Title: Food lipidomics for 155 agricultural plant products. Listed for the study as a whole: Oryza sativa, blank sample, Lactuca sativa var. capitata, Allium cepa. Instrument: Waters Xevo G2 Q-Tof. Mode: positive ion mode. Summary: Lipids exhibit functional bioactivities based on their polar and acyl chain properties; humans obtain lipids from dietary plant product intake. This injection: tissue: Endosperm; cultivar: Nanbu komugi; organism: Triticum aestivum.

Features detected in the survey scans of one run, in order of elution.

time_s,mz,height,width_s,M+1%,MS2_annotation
16,118.087,9.5e4,4,6,
16,104.108,1.4e4,4,-,
16,539.322,8.5e3,6,39,
16,140.069,6.2e3,3,-,
16,156.042,4.6e3,4,-,
16,195.122,3.2e3,4,-,
16,173.079,2.6e3,4,-,
16,146.094,2.3e3,5,-,
16,317.113,2.1e3,4,-,
17,151.097,7.3e3,4,9,
17,205.092,2.4e3,7,-,
17,129.053,2.2e3,4,-,
17,130.160,2.2e3,6,-,
17,157.083,3.8e3,5,-,
17,193.145,2.0e3,6,-,
17,135.102,2.0e3,5,-,
17,185.117,1.8e3,10,-,
18,157.087,2.6e3,6,-,
18,365.104,2.5e3,8,-,
18,197.118,2.6e3,7,-,
19,268.104,6.0e3,3,-,
21,155.107,2.0e3,13,-,
21,163.134,2.2e3,6,-,
22,207.160,1.9e3,5,-,
23,171.149,3.6e3,7,-,
24,226.181,1.8e3,6,-,
25,279.159,2.8e3,9,-,
26,205.145,4.0e3,4,-,
27,228.196,9.4e3,7,-,
29,255.160,2.0e3,10,-,
31,188.957,1.9e3,2,-,
32,279.161,2.4e3,5,-,
33,170.129,2.1e3,13,-,
35,211.134,2.0e3,12,18,
35,249.207,2.2e3,5,17,
37,144.983,4.1e3,41,-,
42,211.132,2.1e3,2,-,
44,155.108,2.0e3,2,-,
46,146.981,2.0e3,39,-,
46,211.135,2.2e3,5,-,
49,279.160,2.6e3,13,-,
49,279.159,2.6e3,4,-,
52,171.101,1.9e3,2,-,
54,279.161,3.0e3,4,24,
54,211.134,2.4e3,14,-,
62,279.160,3.2e3,8,-,
68,228.198,2.0e3,13,-,
69,169.087,2.8e3,82,-,
73,183.102,2.1e3,74,-,
75,227.127,3.0e3,2,-,
76,316.285,7.5e3,7,-,
76,211.134,2.4e3,36,-,
78,269.247,1.9e3,42,-,
79,279.160,1.2e4,8,-,
79,149.025,8.4e3,7,-,
80,205.087,6.2e3,8,-,
81,280.163,2.3e3,6,-,
82,468.310,1.9e3,5,-,
84,518.324,1.2e4,5,28,LPC 18:3; C26H48NO7P [M+H]+
87,300.291,5.9e3,8,-,
87,228.196,1.9e3,4,-,
88,277.215,2.1e3,6,-,
88,170.129,1.9e3,59,-,
90,318.301,3.3e4,5,23,
90,279.233,3.4e3,6,-,
91,295.227,3.2e3,10,-,
94,494.328,2.0e3,6,34,
95,696.417,3.0e3,4,-,
95,281.250,2.5e3,5,-,
95,299.259,2.3e3,4,-,
99,482.325,2.8e3,6,34,
99,701.373,9.4e3,4,34,
100,696.416,1.1e4,6,36,
101,520.340,5.1e5,4,29,LPC 18:2; C26H50NO7P [M+H]+
102,542.321,1.1e4,4,32,
102,558.295,3.6e3,4,26,
102,303.305,2.9e3,7,-,
103,520.223,2.1e3,4,-,
104,302.306,1.9e4,5,-,
105,478.293,1.2e4,5,22,LPE 18:2; C23H44NO7P [M+H]+
107,279.233,2.3e3,6,-,
111,499.334,2.2e3,8,-,
112,504.323,1.1e4,4,33,
114,496.340,5.4e5,6,28,LPC 16:0; C24H50NO7P [M+H]+
114,518.323,1.2e4,6,27,C24H50NNaO7P+
114,991.677,7.5e3,4,-,
114,534.297,3.6e3,8,-,
116,534.364,4.1e4,5,32,
116,539.320,1.5e4,7,-,
116,355.284,1.3e4,6,34,
116,1056.654,4.8e3,5,26,
116,517.335,4.5e3,4,-,
118,454.292,5.7e3,8,12,
121,522.356,7.0e4,4,33,LPC 18:1; C26H52NO7P [M+H]+
122,370.295,4.1e3,4,-,
123,353.269,3.8e3,5,-,
123,375.251,3.6e3,3,-,
124,211.133,2.4e3,52,-,
127,149.024,2.4e3,62,-,
127,336.323,2.1e3,4,27,
127,336.330,2.7e3,5,-,
128,324.290,5.6e4,4,22,
128,346.271,3.5e3,4,-,
129,510.361,5.0e3,4,-,
129,515.317,2.8e3,4,-,
129,331.288,2.0e3,5,-,
131,566.382,5.1e5,4,30,
131,588.365,1.0e4,4,-,
132,512.334,4.8e3,4,-,
136,536.381,3.7e3,3,-,
136,228.196,1.8e3,26,-,
136,541.336,2.6e3,5,-,
140,372.311,7.1e4,5,24,
140,355.284,5.8e4,5,24,
140,377.266,5.3e4,5,24,
140,263.237,2.7e4,5,21,
140,337.273,1.5e4,5,24,
140,393.239,9.1e3,6,30,
140,245.226,6.2e3,5,-,
140,386.327,2.4e3,5,-,
140,300.290,1.9e3,6,-,
140,357.296,1.9e3,7,-,
145,524.371,2.1e4,5,27,LPC 18:0; C26H54NO7P [M+H]+
146,256.264,7.8e3,4,17,
148,326.305,1.1e4,3,-,
149,550.386,3.2e3,3,24,
152,227.129,2.6e3,8,-,
153,313.275,2.2e3,5,26,
154,282.279,2.9e4,4,18,
154,353.267,1.4e4,4,-,
154,331.285,1.0e4,3,31,
154,683.544,3.4e3,4,-,
154,348.312,3.3e3,4,16,
154,369.238,2.4e3,4,25,
157,228.197,2.0e3,13,-,
160,379.280,1.4e4,4,21,
160,357.300,1.1e4,3,19,
160,339.287,2.7e3,5,20,
160,375.327,1.9e3,4,-,
161,379.284,1.1e4,4,28,
161,395.254,2.5e3,4,-,
164,183.103,1.9e3,9,-,
164,188.958,2.0e3,14,-,
165,298.276,3.4e3,3,-,
165,149.932,2.2e3,37,-,
165,298.272,3.1e3,2,-,
165,227.129,3.0e3,34,-,
166,147.932,2.4e3,59,-,
167,228.197,7.7e3,3,19,
167,279.159,2.9e3,18,-,
170,170.129,2.0e3,47,-,
171,170.130,2.1e3,9,-,
175,425.304,2.1e4,4,39,
175,167.072,1.8e3,6,-,
175,228.197,5.1e3,5,15,
177,284.295,2.0e4,4,17,
177,391.285,2.9e3,15,-,
179,169.087,3.3e3,24,12,
179,211.135,2.0e3,10,-,
181,183.103,2.1e3,15,-,
181,310.309,3.3e3,3,-,
183,211.134,2.0e3,2,-,
189,336.326,2.4e3,3,-,
191,167.035,3.1e3,8,10,
192,450.345,1.9e3,4,-,
192,413.266,9.1e3,9,-,
192,799.577,3.2e3,7,26,
193,391.284,1.2e5,9,28,
193,279.160,8.1e3,9,20,
193,429.241,3.4e3,9,27,
193,422.326,2.6e3,5,-,
193,415.353,2.5e3,5,-,
193,423.326,2.2e3,4,-,
193,149.025,1.0e4,10,-,
193,261.149,3.2e3,6,-,
193,449.338,3.0e3,6,-,
196,371.315,8.7e3,7,30,
196,427.358,4.7e3,3,20,
196,597.412,3.2e3,4,50,
196,592.456,3.1e3,4,23,
199,774.561,6.6e3,4,28,
199,169.089,2.1e3,8,10,
201,429.372,8.6e3,4,-,
201,586.413,2.9e3,4,-,
201,617.442,2.3e3,5,49,
202,580.455,1.3e4,4,41,
202,585.413,8.8e3,4,36,
202,383.367,4.7e3,4,-,
202,1147.833,1.8e3,3,76,
203,812.581,2.6e3,6,32,
204,817.543,3.1e3,5,55,
204,169.086,2.0e3,43,-,
204,592.458,1.9e3,3,27,
206,338.342,1.8e5,4,24,
206,675.675,3.6e4,4,56,C44H87N2O2+
206,369.383,2.3e3,4,-,
207,739.507,5.0e3,6,-,
209,594.474,4.0e4,5,39,
209,397.383,1.3e4,5,38,
209,279.160,3.6e3,36,-,
209,673.502,1.9e3,9,-,
211,599.429,1.2e4,9,33,
211,668.545,5.4e3,9,42,
213,419.315,3.5e4,13,34,C26H43O4+
214,410.317,3.1e4,6,-,
214,568.428,5.4e3,6,-,
215,714.508,3.9e3,8,-,
215,596.490,2.5e3,6,-,
215,227.125,2.1e3,18,-,
217,762.506,1.2e4,7,-,
217,399.346,1.0e4,10,19,
217,429.372,4.1e3,7,-,
217,759.569,2.3e3,6,-,
219,740.523,1.4e5,5,49,
219,779.539,1.2e4,5,-,
219,758.551,7.8e3,5,-,
219,722.513,6.1e3,5,41,
219,846.422,3.1e3,6,-,
219,416.375,2.1e3,15,31,
221,433.331,2.6e3,15,25,
221,488.392,1.9e3,8,-,
222,644.544,2.2e3,9,38,
223,788.542,6.8e3,12,-,
223,771.514,3.0e3,7,-,
225,423.330,2.1e3,9,-,
225,670.559,1.9e3,4,-,
226,716.522,1.1e5,6,46,
226,727.510,1.2e4,5,-,
226,738.506,7.8e3,7,-,
226,698.510,4.6e3,3,-,
226,227.129,1.9e3,54,-,
227,774.570,1.9e3,9,-,
229,956.631,1.1e5,7,56,
229,742.539,6.1e4,7,45,
229,650.536,3.5e3,10,-,
229,760.565,2.4e3,8,-,
231,780.554,2.8e5,8,50,PC 36:5; C44H78NO8P [M+H]+
231,747.518,7.9e3,10,-,
231,615.499,2.9e3,10,52,
231,838.610,2.2e3,12,-,
233,444.406,5.5e3,10,-,
233,768.555,4.1e3,10,-,
235,427.378,3.6e4,8,25,C26H51O4+
238,728.522,1.4e5,8,46,
238,932.633,3.2e4,6,52,
238,711.493,6.8e3,8,-,
238,626.535,5.0e3,8,-,
239,756.554,9.8e4,8,47,PC 34:3; C42H78NO8P [M+H]+
239,717.568,2.9e4,6,-,
239,963.601,1.8e4,6,-,
239,810.573,6.6e3,10,-,
239,770.552,2.5e3,6,-,
241,958.647,5.3e5,6,56,
244,782.570,1.7e6,8,47,
244,841.628,6.1e3,8,-,
244,805.551,2.9e3,8,-,
244,714.513,2.6e3,16,-,
247,740.523,1.4e5,12,48,PE 36:4; C41H74NO8P [M+H]+
247,794.578,7.3e4,6,-,
247,704.523,6.5e4,12,47,C38H75NO8P+
247,796.586,1.3e4,12,-,
247,770.574,8.1e3,18,-,
247,650.536,6.2e3,10,57,
247,733.562,5.4e3,6,-,
247,575.505,3.4e3,6,-,
247,743.535,3.2e3,10,-,
249,786.577,1.8e4,10,46,
249,392.291,2.1e3,12,-,
252,934.647,3.6e5,8,-,
252,730.538,8.0e4,8,47,C40H77NO8P+
252,936.653,6.7e4,8,-,
252,772.577,2.7e3,10,-,
254,758.569,1.5e6,8,45,C42H80NO8P [M+H]+
254,781.564,2.2e3,8,-,
256,960.663,1.2e5,8,-,
257,784.586,9.8e5,8,47,
257,411.363,1.0e4,10,-,
257,746.567,7.1e3,8,39,
257,806.568,4.9e3,14,-,
257,843.641,4.3e3,6,-,
259,796.593,6.5e5,6,49,
259,716.523,5.7e4,8,-,PE 34:2; C39H74NO8P [M+H]+
261,801.552,1.2e4,8,57,
261,817.521,3.7e3,8,-,
264,742.538,3.7e4,6,-,PE 36:3; C41H76NO8P [M+H]+
264,744.597,1.7e4,12,-,
264,228.194,2.2e3,8,-,
266,413.377,6.0e4,6,32,
266,734.569,3.6e4,8,43,
268,936.662,5.4e4,6,51,
268,732.553,2.0e4,8,41,
268,941.615,1.2e4,6,-,
268,392.288,2.4e3,38,-,
270,760.584,4.3e5,8,48,PC 34:1; C42H82NO8P [M+H]+
270,429.372,6.2e3,11,-,
272,772.593,1.0e5,7,47,
272,777.544,1.3e4,9,-,
272,793.523,4.9e3,9,-,
273,967.633,7.6e3,9,50,
273,844.650,2.0e3,9,-,
275,786.599,2.2e5,8,51,PC 36:2; C44H84NO8P [M+H]+
275,962.675,3.2e4,9,54,
275,789.607,6.6e3,9,-,
275,808.579,3.3e3,10,-,
277,798.608,1.7e5,7,54,
277,564.536,3.7e3,7,-,
277,718.556,2.6e3,9,-,
278,803.562,2.2e4,7,53,
278,819.537,5.4e3,7,-,
278,988.693,3.2e3,7,-,
278,619.533,3.2e3,7,-,
278,170.130,3.0e3,123,-,
280,770.612,1.6e4,7,47,C44H83NO9 [M+H]+
282,812.615,1.7e4,8,51,PC 38:3; C46H86NO8P [M+H]+
283,632.524,6.9e4,10,42,DG 36:5; C39H66O5 [M+NH4]+
283,586.519,1.7e4,6,-,C38H68NO3+
283,637.479,1.0e4,8,35,
283,674.559,1.9e3,10,-,
287,615.496,3.2e3,6,-,
287,582.509,2.7e3,8,41,
287,646.540,2.1e3,4,62,
287,810.586,2.1e3,7,43,
288,561.486,2.3e3,5,36,
289,772.627,8.6e4,6,50,C44H86NO9+
289,794.609,1.3e4,7,49,
289,775.619,8.4e3,7,-,
291,537.534,2.5e4,6,43,
291,779.563,3.3e3,5,52,
291,595.589,2.5e3,6,-,
292,965.696,1.9e3,5,-,
293,969.647,1.9e3,6,-,
294,800.621,1.2e4,8,56,
295,805.578,5.6e3,5,53,
296,613.477,7.2e3,4,36,
296,629.453,3.7e3,10,-,
297,608.524,5.2e4,6,43,
297,788.614,1.2e4,9,50,PC 36:1; C44H86NO8P [M+H]+
297,562.519,1.1e4,8,-,
297,649.550,2.1e3,8,-,
299,816.648,1.9e3,9,-,
300,634.539,5.2e5,11,44,
300,655.469,1.5e4,11,43,
300,675.566,1.5e4,12,65,
300,662.570,4.8e3,11,48,
300,814.627,4.2e3,12,54,
300,649.558,3.8e3,9,21,
300,750.622,2.9e3,9,-,
302,774.641,4.7e3,6,-,
302,704.580,3.2e3,11,54,
304,639.494,2.6e4,11,43,
304,617.514,2.3e4,9,41,
304,599.503,2.1e4,9,48,
308,584.522,2.4e3,8,-,
309,622.540,2.6e3,11,39,
309,824.654,2.4e3,6,63,
310,228.197,2.5e3,105,-,
310,279.159,2.2e3,28,-,
314,615.494,2.8e4,11,44,
314,663.452,1.8e4,4,46,C42H64O4P+
314,680.478,1.7e4,6,41,C42H67NO4P+
314,631.468,1.3e4,10,46,
314,579.439,9.3e3,8,43,
314,337.272,5.6e3,11,-,
314,721.498,3.1e3,9,-,
314,681.581,2.3e3,10,-,
314,653.581,1.9e3,10,-,
316,610.539,6.2e5,10,40,DG 34:2; C37H68O5 [M+NH4]+
316,651.566,1.6e4,10,56,C39H75N2O5+
316,313.274,8.1e3,8,-,
316,624.557,5.8e3,11,-,
316,680.582,2.9e3,12,-,
316,397.379,2.6e3,7,-,
318,593.513,9.9e3,9,44,
320,575.503,4.6e4,8,36,
320,565.567,2.6e4,8,38,
322,636.555,2.0e5,12,43,DG 36:3; C39H70O5 [M+NH4]+
324,641.511,1.5e4,10,51,
324,657.486,6.5e3,10,43,
324,677.578,5.8e3,10,-,
324,619.530,4.3e3,8,46,
324,678.591,4.0e3,10,-,
324,650.571,3.4e3,10,-,
324,664.584,3.0e3,8,36,
325,601.518,1.4e4,6,27,
325,1017.761,9.1e3,7,60,
325,1022.721,2.7e3,7,-,
326,593.456,1.3e4,5,44,
326,195.066,5.0e3,8,-,
326,1000.736,4.5e3,7,57,
326,1186.908,2.4e3,6,-,
327,844.680,5.1e3,7,-,
330,586.540,2.6e4,10,39,DG 32:0; C35H68O5 [M+NH4]+
330,624.557,5.9e3,10,36,
331,591.499,6.3e3,7,33,
331,788.638,3.2e3,8,57,
331,607.466,2.7e3,7,-,
331,662.566,2.2e3,10,-,
332,591.493,5.4e3,6,39,
332,588.549,2.3e3,11,-,
333,279.160,2.2e3,48,-,
